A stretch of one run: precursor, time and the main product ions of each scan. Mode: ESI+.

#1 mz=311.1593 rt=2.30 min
86.057 4
159.091 4
162.062 5
193.069 4
209.126 5
219.053 4
223.100 5
249.037 5
260.076 4
284.026 4
291.000 5
294.129 5
309.182 5
311.161 100

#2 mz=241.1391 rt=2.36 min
128.997 8
140.001 9
148.069 6
162.997 8
164.105 5
181.084 6
194.067 5
218.001 5
219.064 9
226.044 10
229.055 10
237.099 7
239.207 5
241.139 100

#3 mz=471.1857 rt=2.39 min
197.010 7
202.061 6
209.084 7
233.081 6
261.121 8
262.091 7
281.107 6
344.151 6
356.118 8
364.978 8
441.186 6
442.202 8
468.181 6
471.183 100

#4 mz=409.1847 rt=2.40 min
116.074 9
132.101 9
221.079 8
261.155 8
319.129 10
333.110 9
344.840 15
349.175 15
357.067 9
374.139 10
407.108 9
407.141 12
407.192 60
409.187 100

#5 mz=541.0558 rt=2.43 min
140.065 8
156.011 18
157.019 9
238.130 9
269.130 8
271.032 100
272.037 28
273.025 12
283.157 11
332.995 9
338.138 9
349.071 8
402.068 8
437.085 11

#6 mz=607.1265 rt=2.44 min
181.085 11
286.137 7
336.151 7
337.106 100
338.108 27
339.096 11
362.940 7
366.130 7
438.218 9
448.500 7
492.092 7
571.152 7
588.043 9
605.236 6

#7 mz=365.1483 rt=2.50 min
130.047 26
161.095 30
183.024 31
223.123 26
228.894 30
245.132 29
262.065 30
267.104 31
312.134 46
312.175 48
337.217 34
345.079 43
358.166 31
363.206 100

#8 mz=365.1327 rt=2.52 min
86.094 8
128.073 6
163.038 5
176.113 5
190.120 6
263.040 5
286.052 5
300.726 6
301.163 6
329.127 7
335.120 7
355.222 5
363.203 13
365.136 100

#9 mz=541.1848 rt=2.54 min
194.037 8
207.106 8
235.088 6
251.092 7
251.122 6
260.048 7
278.906 6
283.147 10
291.090 12
334.116 7
420.168 7
478.177 7
495.773 6
541.191 100

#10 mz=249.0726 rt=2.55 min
105.030 5
138.050 4
153.067 6
167.033 5
176.101 4
184.071 5
195.107 6
205.093 5
208.070 7
223.089 9
225.042 8
234.093 7
240.133 5
249.073 100

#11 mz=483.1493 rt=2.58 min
265.140 7
316.163 6
329.085 8
343.108 7
363.170 7
423.145 12
427.127 7
463.176 7
463.437 7
467.255 6
481.155 8
481.214 9
481.253 9
483.149 100

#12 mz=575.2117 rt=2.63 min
261.111 6
277.075 8
326.191 5
332.948 5
337.111 11
345.108 6
353.220 5
365.131 6
452.148 6
506.189 8
562.198 6
572.020 6
572.243 7
575.215 100

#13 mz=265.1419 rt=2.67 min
84.040 9
110.993 6
165.134 8
169.045 9
181.017 8
215.027 8
216.094 8
221.901 6
230.139 7
241.084 6
245.162 7
249.112 23
249.152 13
265.139 100

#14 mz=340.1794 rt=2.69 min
130.097 8
163.066 8
178.090 9
203.152 6
211.147 7
220.131 6
220.929 6
253.130 6
254.108 6
256.141 7
262.117 7
338.111 100
338.204 7
340.181 89

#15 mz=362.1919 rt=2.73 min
163.072 17
197.044 4
199.034 4
211.099 5
255.059 4
274.940 4
281.044 3
296.055 3
297.122 3
306.674 4
329.037 3
338.072 5
359.691 5
362.193 100

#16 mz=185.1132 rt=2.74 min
75.020 9
127.101 8
131.965 4
146.955 7
158.010 8
159.964 5
160.986 7
163.108 7
163.938 8
172.082 9
172.952 6
181.117 12
185.114 100

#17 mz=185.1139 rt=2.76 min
132.963 6
141.091 6
141.957 5
145.923 4
163.113 16
167.103 7
169.047 5
169.083 5
185.112 100

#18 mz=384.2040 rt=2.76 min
98.092 4
133.083 5
259.165 4
262.111 6
271.076 8
287.142 5
336.116 4
339.149 5
347.141 4
367.145 4
381.695 8
382.205 13
382.274 4
384.207 100

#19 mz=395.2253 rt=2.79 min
89.056 18
146.092 7
177.121 9
188.101 11
205.052 10
222.140 10
263.086 7
272.128 100
273.126 15
283.179 8
337.110 14
371.194 8
379.108 7
393.243 9

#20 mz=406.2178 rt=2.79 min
96.040 3
144.076 3
232.117 3
259.002 3
268.066 3
268.098 4
300.104 3
354.232 3
367.770 3
368.149 3
373.720 3
387.158 3
403.712 7
406.218 100

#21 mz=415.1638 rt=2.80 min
133.083 11
142.059 10
236.056 11
245.066 54
246.068 13
263.084 80
316.105 12
334.080 10
372.172 11
412.707 14
413.193 16
413.223 24
413.282 12
415.166 100

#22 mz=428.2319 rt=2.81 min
133.081 3
177.114 2
180.094 3
249.103 2
305.178 3
311.094 2
321.025 3
395.112 3
403.203 2
408.723 2
410.163 3
425.741 8
426.230 6
428.232 100

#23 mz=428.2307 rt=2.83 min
144.080 3
157.062 3
198.158 3
232.066 4
232.128 5
245.113 3
293.192 3
297.106 2
305.066 3
318.081 3
411.161 3
413.242 3
417.240 7
428.234 100

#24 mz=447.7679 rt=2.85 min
89.055 87
133.084 100
166.087 53
203.065 46
239.148 43
271.071 40
280.949 49
292.098 47
357.120 46
361.727 41
407.058 60
410.233 41
439.255 81
446.123 59

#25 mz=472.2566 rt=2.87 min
89.054 4
144.074 6
166.085 10
179.099 5
188.102 4
285.157 4
389.975 5
445.223 4
451.054 5
461.265 4
469.254 5
469.755 8
470.332 4
472.255 100

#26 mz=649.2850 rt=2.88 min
166.082 6
257.118 7
311.141 6
315.146 6
337.106 100
338.109 9
465.213 9
482.231 8
521.490 6
605.301 6
631.204 6
631.271 14
646.260 7
649.275 12

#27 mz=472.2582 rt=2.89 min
102.064 10
111.040 6
124.078 15
133.083 46
155.099 10
164.102 8
177.113 8
221.141 7
265.166 6
469.243 6
469.748 6
470.216 6
470.285 9
472.257 100

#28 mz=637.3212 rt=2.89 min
180.104 9
333.207 6
343.169 30
344.178 31
345.179 8
449.144 7
455.167 8
469.258 15
493.177 8
513.231 10
550.229 7
617.253 8
635.277 9
637.321 100

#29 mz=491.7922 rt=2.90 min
133.083 100
143.084 59
154.055 61
177.110 57
181.048 61
282.164 48
347.099 61
364.154 51
376.079 61
405.467 56
424.705 61
483.273 66
489.242 56
490.248 70

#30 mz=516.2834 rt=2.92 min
89.057 4
133.083 5
144.083 4
177.108 5
199.090 3
211.169 11
232.128 3
505.300 6
505.795 4
513.274 3
513.773 3
514.133 4
514.320 4
516.285 100

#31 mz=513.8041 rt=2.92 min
89.058 93
133.083 100
163.060 53
211.173 57
233.081 85
234.079 57
254.144 62
260.094 51
261.128 61
276.164 51
285.186 51
302.986 68
305.130 99
494.302 56

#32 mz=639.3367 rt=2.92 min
273.071 3
285.168 4
294.119 3
345.179 8
346.184 4
455.168 3
470.274 8
471.274 5
495.126 3
514.254 14
515.251 4
637.306 4
637.333 3
639.337 100

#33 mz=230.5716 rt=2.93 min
105.030 100
106.032 15
149.057 23
150.061 17
160.990 13
163.027 22
179.000 27
181.037 11
197.011 49
207.055 10
212.101 8
215.021 34
216.022 7
225.065 17

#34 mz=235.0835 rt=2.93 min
233.077 89
235.084 100

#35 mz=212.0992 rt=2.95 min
105.030 27
106.033 2
149.057 100
150.060 10

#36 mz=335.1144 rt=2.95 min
105.028 6
149.059 2
160.991 3
178.996 2
207.055 1
215.023 3
225.062 3
230.070 100
231.071 5
232.066 3
267.056 6
285.062 4
295.043 2
313.061 2

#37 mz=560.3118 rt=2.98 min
89.054 32
124.078 18
133.083 23
144.072 17
155.096 25
177.113 57
199.125 20
221.137 42
233.084 20
338.109 13
347.018 13
557.817 13
558.313 15
560.311 100

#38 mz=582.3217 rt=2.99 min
89.056 12
90.061 12
124.079 16
126.088 16
133.083 56
144.074 17
177.108 30
210.083 14
243.150 17
337.101 12
363.094 13
396.136 14
580.353 18
582.321 100

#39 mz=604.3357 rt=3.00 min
144.073 4
166.090 5
233.078 5
299.071 5
395.159 4
505.803 5
547.269 4
593.348 6
593.853 9
601.205 6
601.320 5
601.856 5
602.360 7
604.333 100

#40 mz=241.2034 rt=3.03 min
84.078 4
97.095 3
123.088 4
123.115 13
128.949 3
140.138 5
142.146 3
145.004 3
180.072 3
186.002 4
188.017 4
219.020 3
238.025 3
241.205 100

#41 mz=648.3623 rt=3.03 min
89.060 7
91.070 6
133.079 8
188.096 8
241.135 6
254.140 7
337.105 63
365.141 7
424.110 6
451.914 6
538.983 7
645.886 30
646.393 7
648.362 100

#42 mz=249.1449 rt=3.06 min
83.045 8
89.057 7
129.050 12
147.112 5
150.052 6
197.105 8
201.130 5
203.106 6
207.032 14
208.083 6
225.039 15
228.042 8
231.150 5
249.145 100

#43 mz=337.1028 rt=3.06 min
83.081 1
125.081 1
126.085 1
224.051 1
225.042 3
295.141 2
300.100 1
317.157 3
319.141 2
326.158 19
326.655 11
327.156 3
335.188 2
337.106 100

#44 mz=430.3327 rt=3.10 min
128.048 10
185.086 10
189.162 6
231.037 7
233.074 6
242.112 8
256.137 6
263.135 7
263.730 6
284.060 6
361.201 7
390.651 10
428.306 8
430.332 100

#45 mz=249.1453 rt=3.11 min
98.974 6
149.060 7
162.046 5
173.042 6
177.038 5
188.984 10
189.051 5
189.141 7
197.006 5
198.005 7
199.063 7
217.061 5
221.132 5
249.147 100

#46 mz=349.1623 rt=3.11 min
126.089 11
149.061 5
219.091 6
220.117 6
284.197 6
285.180 10
297.061 6
322.129 7
326.062 6
331.198 7
332.235 5
347.149 6
347.195 9
349.165 100

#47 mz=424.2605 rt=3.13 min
120.078 9
126.089 11
143.112 9
163.066 8
225.142 14
239.160 9
281.169 9
299.174 18
300.185 16
340.994 9
343.844 9
387.252 10
422.266 11
424.261 100

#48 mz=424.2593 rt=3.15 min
128.066 8
167.095 10
188.065 11
218.117 7
228.171 7
230.092 8
233.072 11
278.136 8
299.177 24
336.104 10
373.701 9
414.077 8
422.149 9
424.261 100

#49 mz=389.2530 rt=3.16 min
134.059 10
204.083 13
223.006 10
233.106 9
233.945 10
245.094 9
271.048 9
285.056 10
293.117 10
320.980 11
336.014 12
349.178 10
387.162 10
389.254 100

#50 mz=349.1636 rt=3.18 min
130.089 7
165.112 6
188.058 8
202.075 8
207.113 6
239.109 9
283.183 7
304.193 8
314.854 6
315.087 6
326.072 7
338.007 9
347.655 6
349.163 100

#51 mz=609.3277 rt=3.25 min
180.102 100
181.104 18
208.137 14
275.159 12
303.170 80
304.176 27
305.186 36
365.193 11
441.015 11
502.169 11
548.102 12
589.342 14
593.246 12
609.333 61

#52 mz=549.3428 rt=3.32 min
182.085 2
241.165 3
251.159 5
271.138 2
299.176 19
300.182 29
301.188 7
302.203 2
337.108 9
424.263 9
425.266 18
426.270 5
547.336 3
549.343 100

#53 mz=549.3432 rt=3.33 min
247.142 3
284.112 3
299.177 17
300.183 26
301.188 7
337.099 6
338.102 3
424.253 5
425.268 14
426.275 7
546.685 3
547.310 6
547.345 5
549.345 100

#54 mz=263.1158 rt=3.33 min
127.050 8
146.055 6
156.997 17
166.030 7
166.944 5
174.058 4
190.129 5
203.012 7
222.023 5
224.023 5
237.076 7
241.085 10
261.109 100
263.115 43

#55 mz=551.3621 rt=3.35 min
299.173 19
300.171 27
301.195 16
337.103 13
338.107 21
353.172 12
425.264 16
426.271 60
427.280 11
532.326 14
549.187 18
549.268 26
549.343 53
551.359 100

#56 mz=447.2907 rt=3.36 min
145.100 6
180.103 10
209.109 6
233.153 6
261.153 6
272.148 8
299.195 6
313.134 7
340.114 6
372.266 7
385.104 6
391.072 7
445.365 8
447.296 100

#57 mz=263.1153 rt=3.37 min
171.067 1
182.980 1
204.064 1
241.086 1
241.118 1
261.058 1
261.110 100
263.115 27

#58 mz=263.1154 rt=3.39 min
82.068 1
99.986 1
158.125 1
196.953 2
207.070 1
207.101 1
217.075 2
230.969 2
235.169 1
261.110 100
263.116 22

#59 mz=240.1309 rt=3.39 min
105.030 21
106.034 2
163.074 100
164.077 11

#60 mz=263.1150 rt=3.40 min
122.077 2
133.017 1
161.093 2
178.027 2
179.030 2
208.106 2
223.115 2
261.055 2
261.109 100
261.156 2
263.115 20

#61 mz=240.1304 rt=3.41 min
91.052 1
99.076 2
105.030 15
106.033 2
117.089 10
123.041 2
163.074 100
164.078 10
165.079 1

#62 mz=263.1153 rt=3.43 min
139.072 2
151.072 1
205.043 1
210.058 1
261.109 100
261.160 1
263.116 20

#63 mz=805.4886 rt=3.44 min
180.103 36
305.186 23
306.198 12
501.307 24
502.316 23
513.308 100
514.309 16
565.137 9
632.597 13
677.372 14
802.412 11
802.810 10
803.433 10
805.483 16

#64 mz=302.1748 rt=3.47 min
79.050 5
125.086 4
149.059 13
179.135 7
180.099 5
183.064 6
191.179 6
194.115 5
237.203 5
241.044 5
243.065 7
243.143 8
283.184 5
302.177 100

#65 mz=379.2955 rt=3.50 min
131.093 5
135.076 7
195.123 4
206.132 5
245.193 6
263.028 5
273.182 6
317.998 5
327.093 6
344.254 22
361.288 77
362.282 16
377.196 21
379.299 100

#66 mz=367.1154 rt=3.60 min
179.116 5
201.114 6
229.074 6
243.107 5
310.078 8
317.207 6
343.102 5
345.147 8
360.164 5
365.137 100
365.197 15
365.244 8
365.275 7
367.114 72

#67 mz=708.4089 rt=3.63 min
214.948 3
229.109 3
245.131 4
310.181 4
311.177 3
367.245 3
439.203 3
455.205 3
456.235 4
466.211 10
704.398 8
705.401 20
706.406 3
708.407 100

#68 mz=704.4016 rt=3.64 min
222.185 4
290.149 7
310.173 12
321.138 3
336.157 7
365.141 2
395.237 4
438.211 4
455.226 8
456.241 3
644.014 12
687.281 3
702.380 8
704.400 100

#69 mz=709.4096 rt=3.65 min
246.133 7
312.909 6
321.167 14
365.146 9
417.132 6
438.277 6
467.210 6
483.228 6
494.230 6
705.413 12
706.404 36
707.277 6
707.410 11
709.414 100

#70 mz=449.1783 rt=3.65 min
89.056 9
121.096 6
149.057 47
163.077 6
193.078 19
307.154 7
307.279 8
315.243 8
371.225 7
403.069 8
430.233 6
433.174 7
447.229 7
449.180 100

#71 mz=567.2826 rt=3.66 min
146.058 92
147.062 19
159.092 13
184.130 20
203.079 100
204.087 13
239.103 17
293.134 15
299.143 13
329.184 20
339.142 29
384.157 53
386.205 13
567.279 80

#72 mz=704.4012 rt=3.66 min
274.154 10
310.181 17
336.154 7
381.099 6
395.231 7
410.206 7
455.233 11
543.632 7
644.011 42
645.034 6
670.322 6
686.264 6
702.345 7
704.399 100

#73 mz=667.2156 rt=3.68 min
171.069 3
321.135 3
337.105 48
338.104 15
353.100 100
354.103 23
355.106 3
519.738 3
546.920 3
601.374 3
613.385 3
622.087 5
647.116 3
665.339 4

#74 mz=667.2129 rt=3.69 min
248.127 7
283.043 5
337.103 59
338.103 14
338.142 8
353.056 5
353.101 100
354.062 6
354.104 11
371.154 6
497.337 6
622.041 12
641.488 6
652.032 6

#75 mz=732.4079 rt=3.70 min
130.075 5
164.084 4
221.029 4
248.162 5
259.108 4
309.814 4
367.249 4
391.006 4
467.218 7
623.402 4
670.368 4
715.517 4
730.383 12
732.406 100

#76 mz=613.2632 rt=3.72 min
139.073 7
194.115 9
267.053 5
323.183 6
342.110 5
349.186 8
387.195 5
450.197 11
451.211 6
590.285 5
610.255 16
610.788 8
611.259 8
613.263 100

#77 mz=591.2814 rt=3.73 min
146.058 37
203.081 80
204.093 18
208.130 26
282.110 38
293.129 43
301.158 22
303.159 20
339.140 23
353.103 51
384.152 49
410.210 31
589.382 16
591.276 100

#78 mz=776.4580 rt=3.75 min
113.056 12
180.099 52
275.097 10
305.189 31
323.191 13
348.180 10
359.197 17
484.283 100
485.292 24
486.287 16
500.263 13
616.262 11
645.196 10
739.988 10

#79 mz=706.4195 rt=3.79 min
146.057 5
310.173 13
311.185 6
336.152 6
365.139 8
410.207 5
455.234 7
554.304 5
556.008 5
615.206 5
644.011 39
645.013 11
651.273 6
706.419 100

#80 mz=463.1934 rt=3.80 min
86.026 6
123.073 5
155.181 9
157.096 5
200.127 8
212.115 7
245.017 5
251.181 5
347.120 7
366.324 5
400.184 6
434.760 6
461.345 5
463.193 100

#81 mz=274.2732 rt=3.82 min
183.115 3
212.230 4
221.080 4
222.093 3
224.123 3
254.139 7
255.251 3
259.115 3
274.277 100

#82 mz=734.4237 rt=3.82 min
205.066 1
224.196 2
243.130 2
252.197 3
305.107 2
325.179 2
449.184 4
466.201 2
571.660 2
607.204 1
671.320 2
692.128 2
732.430 2
734.424 100

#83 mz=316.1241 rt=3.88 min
143.106 6
149.057 100
150.062 17
151.055 5
153.165 5
159.135 5
204.982 5
214.918 5
251.219 8
268.113 7
296.233 5
308.162 6
314.348 5
316.128 11

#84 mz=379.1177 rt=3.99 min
113.136 7
123.076 9
129.047 10
185.050 10
191.055 7
196.119 8
218.028 7
229.157 10
234.199 7
308.255 8
323.107 9
335.189 8
376.086 8
379.113 100

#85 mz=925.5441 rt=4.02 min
245.156 5
357.270 4
437.136 8
437.193 100
438.195 29
439.192 15
440.234 5
706.059 4
739.036 4
808.987 4
867.350 10
877.589 4
921.989 6
922.018 7

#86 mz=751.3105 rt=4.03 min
337.104 6
435.736 9
437.196 100
438.201 31
438.978 5
439.205 15
557.967 5
595.357 5
669.953 6
670.095 7
710.332 5
735.295 7
748.629 7
749.443 7

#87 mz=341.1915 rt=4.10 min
109.096 8
133.970 13
163.072 52
205.006 10
273.138 10
279.210 8
286.126 10
320.906 9
330.193 8
339.111 30
339.177 13
339.249 14
339.297 9
341.193 100

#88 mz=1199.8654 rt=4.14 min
413.265 16
414.269 5
415.282 100
416.284 23
417.291 2
433.293 11
434.299 4
435.306 1
805.555 4
806.562 3
807.572 93
808.578 52
809.583 14
810.581 2

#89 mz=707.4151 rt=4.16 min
149.058 100
150.061 11
151.061 2
281.246 3
299.255 2
315.123 14
316.128 4
337.110 2
337.250 1
357.277 2
373.271 1
407.057 2
408.059 1
409.055 5

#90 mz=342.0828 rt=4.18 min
105.029 67
106.033 7
149.057 100
150.060 8
182.974 5
212.985 5
238.998 14
265.013 16
266.011 4
283.026 71
284.031 16
285.028 6
340.116 15
342.084 19

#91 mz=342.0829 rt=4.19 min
105.030 83
106.030 6
149.058 97
150.060 10
163.072 7
212.985 18
239.003 22
265.017 14
267.008 5
283.028 100
284.025 9
285.024 12
340.110 18
342.082 17

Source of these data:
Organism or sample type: Homo sapiens
Acquired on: maXis
This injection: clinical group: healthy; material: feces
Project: DrugMetabolism
Tags: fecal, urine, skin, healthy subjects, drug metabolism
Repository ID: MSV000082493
